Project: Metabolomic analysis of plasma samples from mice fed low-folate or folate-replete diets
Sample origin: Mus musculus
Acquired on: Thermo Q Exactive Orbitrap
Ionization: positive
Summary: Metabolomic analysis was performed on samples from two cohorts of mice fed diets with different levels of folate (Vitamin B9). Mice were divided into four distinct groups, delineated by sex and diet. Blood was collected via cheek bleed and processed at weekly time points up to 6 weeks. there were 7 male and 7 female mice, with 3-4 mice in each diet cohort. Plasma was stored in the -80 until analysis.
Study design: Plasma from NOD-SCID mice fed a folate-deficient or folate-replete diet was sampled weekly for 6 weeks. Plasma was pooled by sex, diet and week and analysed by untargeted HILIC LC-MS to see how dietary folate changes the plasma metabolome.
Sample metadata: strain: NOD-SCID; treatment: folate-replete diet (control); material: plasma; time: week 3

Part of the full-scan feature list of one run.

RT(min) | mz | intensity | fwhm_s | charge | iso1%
1.90 | 542.324 | 4.8e6 | 23 | 1 | 31
1.90 | 228.196 | 3.0e6 | 18 | 1 | 19
1.90 | 478.329 | 1.5e6 | 10 | - | -
1.90 | 100.076 | 1.5e6 | 9 | - | -
1.90 | 185.077 | 1.5e6 | 32 | - | -
1.92 | 523.359 | 3.5e7 | 24 | - | -
1.92 | 608.385 | 1.4e6 | 13 | 1 | 31
1.92 | 237.148 | 1.1e6 | 14 | - | -
1.94 | 496.340 | 4.2e8 | 22 | 1 | 27
1.94 | 520.340 | 2.9e8 | 22 | 1 | 28
1.94 | 510.355 | 4.7e6 | 24 | 1 | 29
1.94 | 548.373 | 4.3e6 | 23 | 1 | 31
1.94 | 508.339 | 1.7e6 | 17 | 1 | 23
1.94 | 296.131 | 1.5e6 | 11 | - | -
1.94 | 251.185 | 1.2e6 | 10 | - | -
1.94 | 269.099 | 1.1e6 | 28 | - | -
1.96 | 494.324 | 1.4e7 | 21 | 1 | 27
1.96 | 482.324 | 3.2e6 | 24 | 1 | 31
1.96 | 564.358 | 2.9e6 | 14 | 1 | 30
1.96 | 482.360 | 2.1e6 | 17 | - | -
1.96 | 370.295 | 1.4e6 | 15 | 1 | 29
1.96 | 254.211 | 1.1e6 | 10 | - | -
1.97 | 454.293 | 2.6e6 | 22 | - | -
1.97 | 371.327 | 1.2e6 | 17 | - | -
1.99 | 518.323 | 4.4e6 | 22 | 1 | 34
1.99 | 468.309 | 2.4e6 | 14 | - | -
1.99 | 991.671 | 2.0e6 | 17 | 1 | 61
2.01 | 476.306 | 1.4e7 | 10 | 1 | 22
2.01 | 149.023 | 2.1e6 | 267 | 1 | 14
2.01 | 216.196 | 1.2e6 | 13 | - | -
2.03 | 432.280 | 2.8e7 | 10 | 1 | 21
2.03 | 415.254 | 1.6e6 | 9 | 1 | 22
2.05 | 149.117 | 1.9e7 | 7 | 1 | 7
2.05 | 131.107 | 2.9e6 | 7 | - | -
2.05 | 114.091 | 1.7e6 | 9 | - | -
2.07 | 388.254 | 4.7e7 | 8 | 1 | 20
2.07 | 371.227 | 5.8e6 | 8 | 1 | 19
2.07 | 343.295 | 4.5e6 | 14 | 1 | 24
2.07 | 208.170 | 1.3e6 | 7 | - | -
2.09 | 226.180 | 4.5e7 | 7 | 1 | 14
2.09 | 73.065 | 2.0e7 | 8 | 1 | 9
2.09 | 244.191 | 1.5e7 | 7 | 1 | 16
2.09 | 198.185 | 2.9e6 | 7 | - | -
2.09 | 180.175 | 2.5e6 | 8 | - | -
2.09 | 163.148 | 1.2e6 | 6 | - | -
2.09 | 193.143 | 1.1e6 | 8 | - | -
2.11 | 512.335 | 1.1e6 | 21 | - | -
2.13 | 135.102 | 3.5e8 | 8 | 1 | 0
2.13 | 344.227 | 6.4e7 | 8 | 1 | 16
2.13 | 89.060 | 5.0e7 | 8 | 1 | 4
2.13 | 73.065 | 3.3e7 | 10 | 1 | 5
2.13 | 136.105 | 2.4e7 | 9 | 1 | 2
2.13 | 114.091 | 2.4e7 | 7 | 1 | 6
2.13 | 117.091 | 2.2e7 | 8 | 1 | 7
2.13 | 327.201 | 2.1e7 | 8 | 1 | 15
2.13 | 312.218 | 4.1e6 | 7 | 1 | 15
2.13 | 91.075 | 1.2e6 | 8 | - | -
2.15 | 130.086 | 1.1e7 | 9 | 1 | 8
2.15 | 152.128 | 9.3e6 | 9 | 1 | 6
2.17 | 283.175 | 5.9e7 | 7 | 1 | 13
2.17 | 300.201 | 5.1e7 | 7 | 1 | 13
2.17 | 212.164 | 5.3e6 | 6 | 1 | 11
2.17 | 230.175 | 1.5e6 | 6 | - | -
2.17 | 314.232 | 1.2e6 | 7 | - | -
2.19 | 302.196 | 1.9e8 | 6 | 1 | 17
2.19 | 239.149 | 1.1e8 | 6 | 1 | 11
2.19 | 256.175 | 1.5e7 | 6 | 1 | 11
2.19 | 248.222 | 1.3e7 | 8 | 1 | 15
2.19 | 133.086 | 5.3e6 | 7 | - | -
2.19 | 188.074 | 3.6e6 | 5 | - | -
2.19 | 177.112 | 2.7e6 | 9 | - | -
2.19 | 265.164 | 2.0e6 | 5 | - | -
2.19 | 230.140 | 1.6e6 | 16 | - | -
2.19 | 184.170 | 1.6e6 | 7 | - | -
2.19 | 380.255 | 1.3e6 | 7 | 1 | 33
2.19 | 192.159 | 1.1e6 | 5 | - | -
2.20 | 114.091 | 9.5e6 | 8 | - | -
2.20 | 218.102 | 9.0e6 | 15 | 1 | 8
2.20 | 827.748 | 6.5e6 | 12 | 3 | 138
2.20 | 130.050 | 3.8e6 | 13 | - | -
2.20 | 222.058 | 2.4e6 | 5 | - | -
2.20 | 198.149 | 2.1e6 | 5 | - | -
2.20 | 287.233 | 2.0e6 | 5 | - | -
2.20 | 226.144 | 1.7e6 | 8 | - | -
2.20 | 402.212 | 1.6e6 | 6 | - | -
2.20 | 172.060 | 1.6e6 | 10 | - | -
2.20 | 310.201 | 1.4e6 | 5 | - | -
2.22 | 412.209 | 1.2e6 | 10 | 1 | 16
2.24 | 833.423 | 2.6e6 | 12 | 3 | 147
2.28 | 195.123 | 2.3e7 | 16 | 1 | 9
2.28 | 400.378 | 1.4e6 | 37 | - | -
2.30 | 247.166 | 2.7e6 | 20 | 1 | 18
2.36 | 114.091 | 4.8e6 | 14 | - | -
2.36 | 89.060 | 3.0e6 | 15 | - | -
2.42 | 246.206 | 7.4e6 | 22 | 1 | 14
2.44 | 125.071 | 2.8e6 | 35 | - | -
2.44 | 260.185 | 1.2e6 | 33 | - | -
2.44 | 372.347 | 1.2e6 | 42 | 1 | 25
2.48 | 181.026 | 1.1e6 | 12 | - | -
2.54 | 138.091 | 1.2e6 | 15 | 1 | 10
2.56 | 85.076 | 1.1e6 | 8 | - | -
2.63 | 89.060 | 3.9e6 | 13 | - | -
2.63 | 168.123 | 1.3e6 | 15 | 1 | 9
2.67 | 151.097 | 9.7e6 | 17 | 1 | 7
2.69 | 194.081 | 4.6e6 | 30 | - | -
2.85 | 202.180 | 1.2e8 | 19 | 1 | 12
2.85 | 204.087 | 1.8e6 | 33 | - | -
2.95 | 144.982 | 4.2e6 | 41 | - | -
2.97 | 84.284 | 1.2e6 | 18 | - | -
3.03 | 123.055 | 3.3e7 | 11 | 1 | 7
3.05 | 171.113 | 2.6e6 | 145 | - | -
3.07 | 154.050 | 2.8e6 | 12 | 1 | 8
3.07 | 136.039 | 2.1e6 | 12 | 1 | 7
3.15 | 247.108 | 1.3e6 | 18 | 1 | 14
3.17 | 153.066 | 9.9e6 | 19 | 1 | 8
3.17 | 246.170 | 3.3e6 | 24 | 1 | 12
3.19 | 146.980 | 2.0e6 | 64 | - | -
3.19 | 170.118 | 1.8e6 | 27 | - | -
3.27 | 125.071 | 2.5e6 | 10 | - | -
3.29 | 130.086 | 4.1e6 | 24 | 1 | 8
3.29 | 148.097 | 1.7e6 | 14 | 1 | 6
3.35 | 144.982 | 5.1e6 | 59 | - | -
3.37 | 125.071 | 2.5e6 | 18 | - | -
3.39 | 171.149 | 1.5e6 | 307 | - | -
3.43 | 116.071 | 1.7e6 | 7 | - | -
3.51 | 116.071 | 2.4e6 | 11 | 1 | 6
3.51 | 185.092 | 1.2e6 | 24 | 1 | 11
3.53 | 134.081 | 6.5e6 | 14 | 1 | 6
3.53 | 106.086 | 1.9e6 | 12 | 1 | 4
3.55 | 85.076 | 1.7e6 | 7 | - | -
3.69 | 139.050 | 1.2e7 | 18 | 1 | 7
3.69 | 125.071 | 2.2e6 | 14 | - | -
3.71 | 121.040 | 1.9e7 | 18 | 1 | 5
3.71 | 232.154 | 1.6e7 | 26 | 1 | 12
3.83 | 150.113 | 1.2e6 | 22 | 1 | 9
3.85 | 168.066 | 1.3e6 | 14 | 1 | 10
4.07 | 134.060 | 1.9e6 | 13 | 1 | 9
4.09 | 144.982 | 4.6e6 | 18 | - | -
4.09 | 268.104 | 1.3e6 | 18 | 1 | 11
4.15 | 114.055 | 1.2e6 | 6 | - | -
4.22 | 176.092 | 5.4e6 | 5 | - | -
4.22 | 114.055 | 2.5e6 | 5 | - | -
4.28 | 125.071 | 2.6e6 | 35 | - | -
4.34 | 130.050 | 3.5e6 | 7 | - | -
4.38 | 139.050 | 8.4e6 | 11 | 1 | 7
4.38 | 126.066 | 1.2e6 | 20 | 1 | 6
4.40 | 114.055 | 3.6e6 | 19 | 1 | 5
4.40 | 85.076 | 1.1e6 | 6 | - | -
4.42 | 115.087 | 1.2e6 | 12 | - | -
4.50 | 144.982 | 4.6e6 | 18 | - | -
4.54 | 124.087 | 4.9e6 | 117 | - | -
4.54 | 115.087 | 4.8e6 | 8 | 1 | 6
4.56 | 84.044 | 1.2e6 | 6 | - | -
4.58 | 220.118 | 3.2e6 | 31 | - | -
4.62 | 115.070 | 1.6e6 | 6 | - | -
4.64 | 258.170 | 8.1e6 | 14 | 1 | 14
4.64 | 130.086 | 4.2e6 | 20 | 1 | 6
4.66 | 176.092 | 4.9e7 | 26 | 1 | 8
4.66 | 130.050 | 8.6e6 | 20 | 1 | 5
4.68 | 125.071 | 2.8e6 | 37 | 1 | 8
4.68 | 84.044 | 1.5e6 | 12 | - | -
4.70 | 114.066 | 4.7e7 | 14 | 1 | 4
4.70 | 117.085 | 2.9e7 | 16 | 1 | 4
4.70 | 218.139 | 1.3e7 | 24 | 1 | 11
4.72 | 166.072 | 1.4e6 | 19 | 1 | 8
4.78 | 89.060 | 1.1e6 | 22 | - | -
4.84 | 226.082 | 1.9e6 | 19 | 1 | 14
4.86 | 144.982 | 5.2e6 | 19 | - | -
4.88 | 162.076 | 2.3e6 | 19 | 1 | 8
4.88 | 73.065 | 1.3e6 | 255 | 1 | 7
4.90 | 166.086 | 4.9e7 | 7 | 1 | 10
4.96 | 128.101 | 2.4e6 | 8 | - | -
4.98 | 103.054 | 1.2e6 | 19 | 1 | 11
5.00 | 131.049 | 1.3e6 | 19 | - | -
5.02 | 229.155 | 1.7e6 | 25 | - | -
5.04 | 121.084 | 5.4e6 | 19 | 1 | 3
5.06 | 166.086 | 7.8e7 | 17 | 1 | 10
5.06 | 120.081 | 7.2e7 | 19 | 1 | 0
5.06 | 129.105 | 4.5e7 | 19 | - | -
5.06 | 111.081 | 1.7e6 | 19 | - | -
5.06 | 118.065 | 1.5e6 | 20 | 1 | 9
5.06 | 149.060 | 1.2e6 | 20 | 1 | 12
5.08 | 212.095 | 6.8e7 | 193 | 1 | 7
5.08 | 176.114 | 4.9e7 | 13 | - | -
5.08 | 175.110 | 3.7e6 | 18 | - | -
5.08 | 128.101 | 3.4e6 | 13 | - | -
5.08 | 124.087 | 3.3e6 | 7 | - | -
5.08 | 125.071 | 2.2e6 | 5 | - | -
5.16 | 828.751 | 2.0e6 | 44 | - | -
5.18 | 833.758 | 1.9e6 | 42 | - | -
5.18 | 120.102 | 1.1e6 | 12 | - | -
5.28 | 124.087 | 6.2e6 | 12 | 1 | 6
5.30 | 834.092 | 1.6e6 | 39 | - | -
5.34 | 827.748 | 3.6e6 | 48 | 3 | 130
5.36 | 171.113 | 2.9e6 | 55 | - | -
5.38 | 214.091 | 3.2e6 | 193 | - | -
5.38 | 125.071 | 2.7e6 | 21 | - | -
5.38 | 833.424 | 1.3e6 | 51 | - | -
5.40 | 112.051 | 7.7e6 | 16 | 1 | 4
5.42 | 144.982 | 6.3e6 | 37 | - | -
5.44 | 146.980 | 2.7e6 | 131 | - | -
5.50 | 139.119 | 2.5e6 | 6 | - | -
5.52 | 86.096 | 6.7e6 | 6 | - | -
5.54 | 92.110 | 1.8e6 | 5 | - | -
5.56 | 130.159 | 1.1e6 | 15 | - | -
5.65 | 86.096 | 2.1e7 | 8 | - | -
5.75 | 132.102 | 5.9e7 | 17 | 1 | 7
5.75 | 87.100 | 1.6e6 | 17 | - | -
5.77 | 86.096 | 2.7e7 | 12 | 1 | 0
5.77 | 139.119 | 1.7e7 | 19 | 1 | 1
5.77 | 171.113 | 2.5e6 | 18 | - | -
5.77 | 76.076 | 1.5e6 | 6 | - | -
5.79 | 92.110 | 6.5e6 | 8 | - | -
5.88 | 76.076 | 2.6e6 | 13 | 1 | 5
5.94 | 202.119 | 2.3e6 | 19 | 1 | 11
5.96 | 204.123 | 2.5e8 | 19 | 1 | 10
5.96 | 144.982 | 6.9e6 | 29 | 1 | 5
5.96 | 162.076 | 3.7e6 | 6 | - | -
6.00 | 85.028 | 2.0e6 | 13 | 1 | 5
6.00 | 204.113 | 1.9e6 | 19 | 1 | 8
6.00 | 204.131 | 1.3e6 | 18 | - | -
6.00 | 145.050 | 1.1e6 | 18 | - | -
6.02 | 833.758 | 1.4e6 | 35 | - | -
6.04 | 827.748 | 3.1e6 | 41 | 1 | 57
6.04 | 125.071 | 2.4e6 | 91 | 1 | 8
6.04 | 149.023 | 1.8e6 | 727 | - | -
6.04 | 106.086 | 1.2e6 | 14 | - | -
6.14 | 86.096 | 3.0e7 | 8 | - | -
6.14 | 139.119 | 2.3e7 | 16 | - | -
6.16 | 92.110 | 1.2e7 | 16 | - | -
6.18 | 86.096 | 2.7e7 | 7 | - | -
6.18 | 291.070 | 7.6e6 | 18 | - | -
6.18 | 124.087 | 5.8e6 | 30 | - | -
6.18 | 118.121 | 1.3e6 | 5 | - | -
6.18 | 118.053 | 1.1e6 | 5 | - | -
6.20 | 137.046 | 6.0e7 | 16 | - | -
6.20 | 559.150 | 1.5e6 | 12 | 1 | 21
6.22 | 118.086 | 3.5e8 | 15 | 1 | 6
6.22 | 133.032 | 2.5e6 | 5 | - | -
6.24 | 307.044 | 3.4e6 | 18 | 1 | 12
6.24 | 235.165 | 1.7e6 | 12 | 1 | 13
6.24 | 119.083 | 1.4e6 | 14 | - | -
6.26 | 269.088 | 7.4e6 | 19 | 1 | 13
6.26 | 118.082 | 2.0e6 | 9 | - | -
6.26 | 130.086 | 1.5e6 | 32 | - | -
6.26 | 118.081 | 1.1e6 | 15 | - | -
6.28 | 104.053 | 4.2e6 | 6 | - | -
6.28 | 198.087 | 3.0e6 | 16 | 1 | 9
6.29 | 248.149 | 3.5e6 | 16 | 1 | 14
6.29 | 146.060 | 3.5e6 | 6 | - | -
6.29 | 473.178 | 2.2e6 | 13 | 1 | 22
6.29 | 130.050 | 2.2e6 | 6 | - | -
6.31 | 86.096 | 1.1e7 | 5 | - | -
6.35 | 132.081 | 2.2e6 | 6 | - | -
6.35 | 102.055 | 1.2e6 | 11 | - | -
6.39 | 119.090 | 4.3e6 | 7 | - | -
6.41 | 150.058 | 5.9e7 | 15 | 1 | 0
6.41 | 156.072 | 3.1e7 | 15 | - | -
6.41 | 133.032 | 2.8e7 | 15 | 1 | 5
6.41 | 138.049 | 1.5e7 | 16 | - | -
6.41 | 104.053 | 8.9e6 | 8 | 1 | 4
6.41 | 109.063 | 4.1e6 | 9 | - | -
6.41 | 130.050 | 3.7e6 | 13 | 1 | 7
6.41 | 151.062 | 3.1e6 | 15 | 1 | 7
6.41 | 158.068 | 1.3e6 | 16 | - | -
6.41 | 155.069 | 1.3e6 | 18 | - | -
6.41 | 243.053 | 1.3e6 | 16 | - | -
6.43 | 188.071 | 1.5e8 | 16 | 1 | 12
6.43 | 205.097 | 7.5e7 | 16 | 1 | 12
6.43 | 146.060 | 8.2e6 | 15 | 1 | 9
6.43 | 227.079 | 5.6e6 | 14 | 1 | 15
6.43 | 159.092 | 4.4e6 | 16 | 1 | 12
6.43 | 144.081 | 4.2e6 | 16 | 1 | 11
6.43 | 132.081 | 2.8e6 | 12 | 1 | 9
6.43 | 164.092 | 1.8e6 | 14 | 1 | 6
6.43 | 409.187 | 1.5e6 | 14 | 1 | 20
6.45 | 118.065 | 3.3e6 | 16 | 1 | 9
6.45 | 123.055 | 2.1e6 | 16 | - | -
6.47 | 141.066 | 4.1e6 | 13 | - | -
6.47 | 170.060 | 1.8e6 | 16 | - | -
6.59 | 194.129 | 1.2e6 | 18 | - | -
6.61 | 95.060 | 1.2e6 | 86 | - | -
6.69 | 144.982 | 7.3e6 | 48 | - | -
6.69 | 189.087 | 1.4e6 | 15 | 1 | 9
6.71 | 146.980 | 3.1e6 | 91 | - | -
6.73 | 244.093 | 2.4e6 | 14 | 1 | 11
6.75 | 112.051 | 5.1e6 | 14 | 1 | 5
6.75 | 233.915 | 1.9e6 | 46 | - | -
6.75 | 138.055 | 1.7e6 | 14 | - | -
6.77 | 140.054 | 2.2e6 | 5 | - | -
6.78 | 90.091 | 5.1e6 | 12 | 1 | 4
6.78 | 132.102 | 2.0e6 | 12 | - | -
6.78 | 121.040 | 2.0e6 | 6 | - | -
6.80 | 119.016 | 1.4e6 | 12 | - | -
6.82 | 171.113 | 4.1e6 | 99 | 1 | 10
6.82 | 118.123 | 1.8e6 | 7 | 1 | 6
6.82 | 204.134 | 1.2e6 | 15 | - | -
6.82 | 95.060 | 1.2e6 | 16 | - | -
6.82 | 305.134 | 1.1e6 | 14 | 1 | 14
6.84 | 104.071 | 2.0e6 | 11 | - | -
6.88 | 139.050 | 1.0e8 | 11 | 1 | 7
6.88 | 121.040 | 3.4e6 | 11 | 1 | 6
6.90 | 130.086 | 1.6e6 | 8 | - | -
6.90 | 280.139 | 1.5e6 | 14 | 1 | 12
6.92 | 235.913 | 1.7e6 | 48 | - | -
6.94 | 140.054 | 6.6e6 | 9 | 1 | 7
6.94 | 267.059 | 1.9e6 | 14 | 1 | 13
6.94 | 187.058 | 1.3e6 | 11 | - | -
6.96 | 148.097 | 3.3e6 | 12 | 1 | 8
7.02 | 104.071 | 1.3e7 | 13 | 1 | 5
7.02 | 144.982 | 6.6e6 | 14 | - | -
7.04 | 157.061 | 7.4e6 | 13 | 1 | 6
7.10 | 130.086 | 1.3e7 | 13 | 1 | 6
7.10 | 72.081 | 1.3e7 | 5 | - | -
7.10 | 124.087 | 3.9e6 | 37 | - | -
7.14 | 170.092 | 2.0e7 | 6 | - | -
7.16 | 72.081 | 1.9e7 | 9 | - | -
7.16 | 240.109 | 1.4e6 | 15 | 1 | 11
7.16 | 295.129 | 1.0e6 | 19 | 1 | 19
7.18 | 261.144 | 2.2e6 | 20 | - | -
7.22 | 118.086 | 8.6e7 | 14 | 1 | 5
7.22 | 72.081 | 2.3e7 | 8 | 1 | 5
7.22 | 124.100 | 1.1e7 | 13 | - | -
7.24 | 170.092 | 2.6e7 | 6 | 1 | 8
7.24 | 77.091 | 5.4e6 | 8 | - | -
7.24 | 893.433 | 1.6e6 | 50 | - | -
7.24 | 927.351 | 1.5e6 | 24 | - | -
7.24 | 892.717 | 1.5e6 | 25 | - | -
7.26 | 124.087 | 5.5e6 | 18 | 1 | 7
7.26 | 927.462 | 1.2e6 | 19 | - | -
7.28 | 125.071 | 1.4e6 | 9 | - | -
7.28 | 893.576 | 1.1e6 | 28 | - | -
7.30 | 893.147 | 2.7e6 | 44 | - | -
7.30 | 892.860 | 2.3e6 | 37 | 1 | 15
7.30 | 893.290 | 2.0e6 | 53 | - | -
7.33 | 927.128 | 1.4e6 | 18 | - | -
7.33 | 73.065 | 1.1e6 | 415 | - | -
7.33 | 284.099 | 1.1e6 | 13 | 1 | 12
7.35 | 152.057 | 1.9e6 | 13 | 1 | 6
7.39 | 893.003 | 3.0e6 | 36 | - | -
7.45 | 75.076 | 4.9e6 | 7 | - | -
7.45 | 927.240 | 1.3e6 | 37 | - | -
7.47 | 122.084 | 6.5e7 | 7 | - | -
7.49 | 116.071 | 2.5e8 | 12 | 1 | 0
7.49 | 117.074 | 1.4e7 | 11 | 1 | 2
7.49 | 70.065 | 6.8e6 | 12 | 1 | 7
7.49 | 121.081 | 2.4e6 | 8 | - | -
7.53 | 160.097 | 1.3e6 | 13 | - | -
7.59 | 158.154 | 5.8e6 | 24 | 1 | 11
7.61 | 189.123 | 2.6e6 | 13 | 1 | 10
7.63 | 124.087 | 1.7e6 | 31 | - | -
7.69 | 130.068 | 3.0e6 | 7 | - | -
7.71 | 182.081 | 6.2e7 | 14 | 1 | 10
7.71 | 136.076 | 2.9e7 | 14 | 1 | 8
7.71 | 165.055 | 2.3e7 | 14 | 1 | 11
7.71 | 123.044 | 9.7e6 | 14 | 1 | 8
7.71 | 174.085 | 7.6e6 | 13 | - | -
7.71 | 968.473 | 5.9e6 | 43 | - | -
7.71 | 147.044 | 5.6e6 | 14 | 1 | 8
7.71 | 119.049 | 5.2e6 | 14 | 1 | 10
7.71 | 968.362 | 4.7e6 | 39 | 3 | 134
7.71 | 970.476 | 4.6e6 | 39 | - | -
7.71 | 970.365 | 4.3e6 | 42 | - | -
7.71 | 968.251 | 3.4e6 | 24 | 3 | 208
7.71 | 970.919 | 2.0e6 | 42 | - | -
7.71 | 156.074 | 2.0e6 | 13 | - | -
7.71 | 191.105 | 1.5e6 | 13 | - | -
7.71 | 783.630 | 1.1e6 | 22 | - | -
7.71 | 871.925 | 1.1e6 | 28 | - | -
7.73 | 192.108 | 2.2e7 | 14 | - | -
7.73 | 145.100 | 7.9e6 | 14 | - | -
7.73 | 970.809 | 3.3e6 | 34 | - | -
7.73 | 127.076 | 1.8e6 | 13 | - | -
7.75 | 970.587 | 3.7e6 | 40 | - | -
7.75 | 968.140 | 1.5e6 | 27 | 1 | 97
7.77 | 135.102 | 7.1e6 | 6 | - | -
7.77 | 873.729 | 2.0e6 | 31 | - | -
7.77 | 971.030 | 1.4e6 | 39 | - | -
7.79 | 229.155 | 2.2e6 | 13 | 1 | 17
7.79 | 146.081 | 1.1e6 | 12 | - | -
7.83 | 875.331 | 1.3e6 | 27 | - | -
7.83 | 969.250 | 1.2e6 | 15 | - | -
7.85 | 968.806 | 5.5e6 | 27 | - | -
7.85 | 970.253 | 3.2e6 | 40 | - | -
7.85 | 969.029 | 2.2e6 | 26 | - | -
7.85 | 970.142 | 2.1e6 | 30 | - | -
7.85 | 875.131 | 1.1e6 | 17 | 2 | 56
7.87 | 135.102 | 7.2e6 | 5 | - | -
7.93 | 135.102 | 7.1e6 | 12 | - | -
7.93 | 873.528 | 3.3e6 | 30 | - | -
7.93 | 970.698 | 3.0e6 | 42 | - | -
7.93 | 873.628 | 2.9e6 | 24 | - | -
7.95 | 162.112 | 3.8e8 | 12 | 1 | 8
7.95 | 873.328 | 2.4e6 | 37 | 2 | 71
7.95 | 163.110 | 1.3e6 | 12 | - | -
7.99 | 160.133 | 2.5e7 | 13 | 1 | 9
7.99 | 162.118 | 1.9e6 | 11 | - | -
7.99 | 873.229 | 1.6e6 | 29 | 1 | 21
8.01 | 146.118 | 5.1e6 | 12 | 1 | 7
8.01 | 783.757 | 1.4e6 | 13 | - | -
